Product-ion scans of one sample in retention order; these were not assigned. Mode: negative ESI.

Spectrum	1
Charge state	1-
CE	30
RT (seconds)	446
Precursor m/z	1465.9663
515.2697[81]
534.9036[72]
564.9344[84]
883.0738[100]
END

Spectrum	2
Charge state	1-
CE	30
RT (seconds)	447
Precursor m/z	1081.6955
66.9609[4]
224.0688[8]
283.2639[100]
384.8991[5]
508.3409[81]
967.8543[6]
END

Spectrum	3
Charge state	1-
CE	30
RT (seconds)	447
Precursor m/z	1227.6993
52.5215[9]
54.6648[7]
69.7944[8]
112.9855[100]
117.1173[9]
117.1585[10]
190.5578[10]
222.5757[11]
END

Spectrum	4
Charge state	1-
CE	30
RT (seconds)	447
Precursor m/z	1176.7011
57.9127[12]
61.9880[100]
71.1049[12]
104.1410[13]
129.9755[29]
146.9441[11]
280.2498[14]
283.2646[50]
345.9030[14]
354.8882[15]
501.5963[15]
508.3416[14]
603.0828[14]
611.5049[18]
953.7454[15]
1132.2372[18]
END

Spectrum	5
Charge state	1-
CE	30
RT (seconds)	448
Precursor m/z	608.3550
78.9589[6]
83.9084[3]
152.9957[100]
205.9685[4]
283.2632[14]
306.8994[4]
324.0850[8]
565.2681[4]
567.2496[4]
608.3538[36]
END

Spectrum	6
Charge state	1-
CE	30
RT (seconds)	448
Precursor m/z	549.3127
97.0419[23]
110.0288[32]
263.0176[32]
277.1219[100]
END

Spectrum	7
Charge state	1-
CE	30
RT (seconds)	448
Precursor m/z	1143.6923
78.9589[16]
96.9600[16]
96.9694[100]
115.9615[6]
168.9385[7]
313.6665[6]
392.9850[6]
620.3294[10]
773.5479[9]
789.2569[8]
929.2192[8]
1079.1228[9]
END

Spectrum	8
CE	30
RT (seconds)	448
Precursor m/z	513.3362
146.0822[55]
208.8290[26]
253.2173[100]
277.1233[97]
311.0769[33]
END

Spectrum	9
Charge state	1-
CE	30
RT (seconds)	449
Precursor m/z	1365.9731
93.0908[68]
103.1268[74]
225.1042[79]
300.3447[82]
707.5391[97]
773.7322[100]
END

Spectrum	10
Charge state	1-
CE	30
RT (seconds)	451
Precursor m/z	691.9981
52.9658[50]
72.9290[46]
86.0955[51]
103.1103[60]
113.8679[50]
177.1045[62]
236.1324[60]
243.9393[62]
337.2751[88]
353.7721[100]
479.9079[75]
567.9654[68]
END

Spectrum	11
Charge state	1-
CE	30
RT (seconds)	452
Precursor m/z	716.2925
51.0701[7]
78.9590[15]
90.9335[100]
92.9472[8]
146.9230[40]
148.9394[11]
236.7863[10]
261.3265[8]
308.7291[9]
329.0542[9]
610.2661[12]
673.1976[9]
END

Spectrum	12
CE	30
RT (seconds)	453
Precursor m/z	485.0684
96.9928[13]
240.9991[16]
248.9885[68]
259.0084[16]
288.2914[100]
307.0110[51]
327.0176[22]
328.2411[11]
367.0266[50]
387.0326[54]
387.0788[12]
END

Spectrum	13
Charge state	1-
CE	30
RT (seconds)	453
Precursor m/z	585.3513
61.9880[100]
283.2646[5]
508.3384[3]
END

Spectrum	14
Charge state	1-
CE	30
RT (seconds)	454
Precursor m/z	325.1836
131.0109[2]
153.1908[2]
183.0125[11]
325.1843[100]
END

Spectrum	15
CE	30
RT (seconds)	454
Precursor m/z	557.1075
89.0427[100]
122.0570[3]
155.0149[4]
247.3026[3]
534.7957[3]
END

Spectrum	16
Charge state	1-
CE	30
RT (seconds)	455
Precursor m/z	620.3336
61.9879[19]
78.9589[26]
96.9601[33]
96.9694[100]
END

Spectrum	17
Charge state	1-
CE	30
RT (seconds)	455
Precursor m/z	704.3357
96.9690[2]
112.9855[100]
180.9730[3]
325.9242[2]
528.1788[2]
530.8588[2]
535.3588[2]
END

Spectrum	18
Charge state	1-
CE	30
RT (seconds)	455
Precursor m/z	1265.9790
80.9517[73]
139.8643[78]
140.8371[84]
162.1256[78]
163.8110[81]
382.2003[89]
488.3975[81]
543.0792[94]
858.2509[99]
858.9500[100]
END

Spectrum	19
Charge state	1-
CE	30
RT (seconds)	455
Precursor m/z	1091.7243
224.0696[9]
283.2639[100]
508.3402[61]
568.3647[4]
END

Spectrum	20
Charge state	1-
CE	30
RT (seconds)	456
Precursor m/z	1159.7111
112.9855[100]
168.8003[7]
233.2375[6]
283.2631[23]
353.0721[6]
508.3440[10]
634.9353[9]
857.7202[7]
END

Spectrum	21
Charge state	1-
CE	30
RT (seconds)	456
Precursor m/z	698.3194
78.0845[3]
85.0644[3]
146.9611[64]
174.9558[100]
203.1551[4]
443.5438[4]
516.7730[4]
END

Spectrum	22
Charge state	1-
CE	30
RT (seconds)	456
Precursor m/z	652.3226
61.9879[11]
128.9595[100]
247.0847[12]
283.2645[97]
322.6956[11]
508.3433[74]
600.6635[13]
END

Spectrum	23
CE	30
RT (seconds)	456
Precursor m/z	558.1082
78.9589[3]
89.0427[15]
168.0426[2]
224.0694[11]
283.2641[100]
508.3403[39]
END

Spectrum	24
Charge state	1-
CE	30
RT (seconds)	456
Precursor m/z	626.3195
75.8882[5]
102.9567[100]
140.9567[5]
200.8853[6]
244.8453[6]
283.2644[7]
508.8125[6]
END

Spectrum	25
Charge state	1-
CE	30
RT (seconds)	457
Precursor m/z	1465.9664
84.0022[73]
184.0425[70]
223.8451[85]
626.7913[100]
END

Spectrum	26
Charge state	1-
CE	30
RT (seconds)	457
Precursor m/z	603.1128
61.9880[12]
62.8906[2]
68.9700[2]
89.0427[100]
93.0177[4]
96.9927[5]
106.9524[2]
155.0145[3]
171.0455[2]
225.0773[3]
231.0130[3]
248.9898[5]
250.7982[2]
259.0114[3]
290.7979[2]
307.0113[5]
327.0175[5]
364.6607[2]
367.0273[12]
387.0333[25]
405.0435[3]
557.1038[10]
END

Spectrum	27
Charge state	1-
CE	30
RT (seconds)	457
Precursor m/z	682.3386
70.8783[3]
93.0136[4]
115.9205[100]
116.9902[4]
130.9835[18]
141.8298[5]
158.9759[51]
211.0034[5]
437.9890[5]
485.7960[5]
END

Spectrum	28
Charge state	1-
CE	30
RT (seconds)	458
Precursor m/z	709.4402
96.0456[3]
142.0877[4]
165.1804[5]
168.0653[4]
186.0770[100]
188.2281[3]
223.1282[3]
480.7512[5]
END

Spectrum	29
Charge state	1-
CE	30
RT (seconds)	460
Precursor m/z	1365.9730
162.1630[83]
284.7042[82]
307.1274[86]
417.7263[85]
572.7499[89]
764.3032[97]
778.5462[92]
1272.9047[100]
END

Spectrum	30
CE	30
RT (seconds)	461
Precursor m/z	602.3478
54.8913[3]
61.9880[100]
89.0429[37]
93.0176[3]
318.0893[3]
387.0338[7]
END

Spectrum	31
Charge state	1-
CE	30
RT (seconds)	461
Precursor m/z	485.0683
96.9923[16]
231.9775[18]
240.9998[12]
248.9888[19]
249.9887[62]
288.2925[25]
307.0100[17]
308.0114[53]
310.0094[11]
328.0181[39]
368.0280[61]
386.0402[14]
387.0315[16]
388.0348[100]
END

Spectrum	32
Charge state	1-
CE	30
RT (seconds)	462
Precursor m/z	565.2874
61.9880[29]
196.0379[11]
283.2641[100]
284.2667[11]
297.7578[3]
480.3102[28]
481.3094[3]
556.7272[3]
565.2833[15]
END

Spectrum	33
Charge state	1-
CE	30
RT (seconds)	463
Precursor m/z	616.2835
78.9592[3]
196.0382[12]
209.0276[2]
283.2641[100]
347.7857[2]
469.5643[2]
480.3094[41]
END

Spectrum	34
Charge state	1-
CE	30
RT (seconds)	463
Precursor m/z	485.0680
65.0395[7]
96.9866[7]
96.9926[28]
99.0246[6]
115.0118[6]
152.9844[13]
177.9259[7]
222.0472[7]
228.9830[8]
230.9788[49]
240.9990[53]
245.2427[7]
248.9884[87]
257.0149[9]
258.9820[6]
259.0086[45]
266.8434[8]
266.9976[7]
268.9955[26]
288.2929[44]
289.0002[28]
307.0098[79]
309.0060[13]
327.0172[65]
347.0223[24]
367.0288[61]
385.0381[16]
387.0342[100]
469.0318[12]
END

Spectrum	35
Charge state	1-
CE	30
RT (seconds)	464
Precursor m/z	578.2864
78.9590[3]
96.9599[17]
115.0400[4]
196.0379[11]
283.2640[100]
283.2953[3]
480.3097[32]
END

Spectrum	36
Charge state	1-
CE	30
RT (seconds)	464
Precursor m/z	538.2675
78.9590[4]
196.0381[5]
283.2642[100]
480.3099[24]
538.2656[11]
END

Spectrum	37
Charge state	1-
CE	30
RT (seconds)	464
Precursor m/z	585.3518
60.9941[3]
61.9880[100]
146.0819[9]
217.1180[4]
223.1911[4]
277.1219[31]
383.3102[5]
443.1499[4]
467.1688[4]
END

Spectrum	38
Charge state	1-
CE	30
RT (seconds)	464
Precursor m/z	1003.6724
69.0683[2]
196.0378[9]
266.1169[2]
283.2637[100]
284.2678[3]
341.8084[2]
480.3093[37]
788.1269[2]
989.5422[3]
END

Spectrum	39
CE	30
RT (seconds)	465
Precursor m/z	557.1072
78.9520[4]
89.0428[100]
96.9925[6]
155.0144[7]
165.8916[5]
221.8311[5]
222.8919[4]
283.2613[6]
END

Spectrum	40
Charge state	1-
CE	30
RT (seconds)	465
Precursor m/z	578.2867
63.0669[6]
78.9588[87]
98.9560[9]
115.9204[15]
136.1246[8]
141.9598[31]
152.9958[100]
179.8927[19]
196.8948[54]
204.9221[11]
283.2633[84]
317.1427[9]
387.7175[9]
482.3147[9]
520.1875[17]
536.2462[9]
END

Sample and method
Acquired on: Thermo Q Exactive Orbitrap
Sample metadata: run type: pooled QC; method: negative mode; treatment: Control Diet; sample source: Heart; chromatography: Reversed phase; Imtakt Cadenza CD-C18 (150 x 2.1mm, 3um)
Study: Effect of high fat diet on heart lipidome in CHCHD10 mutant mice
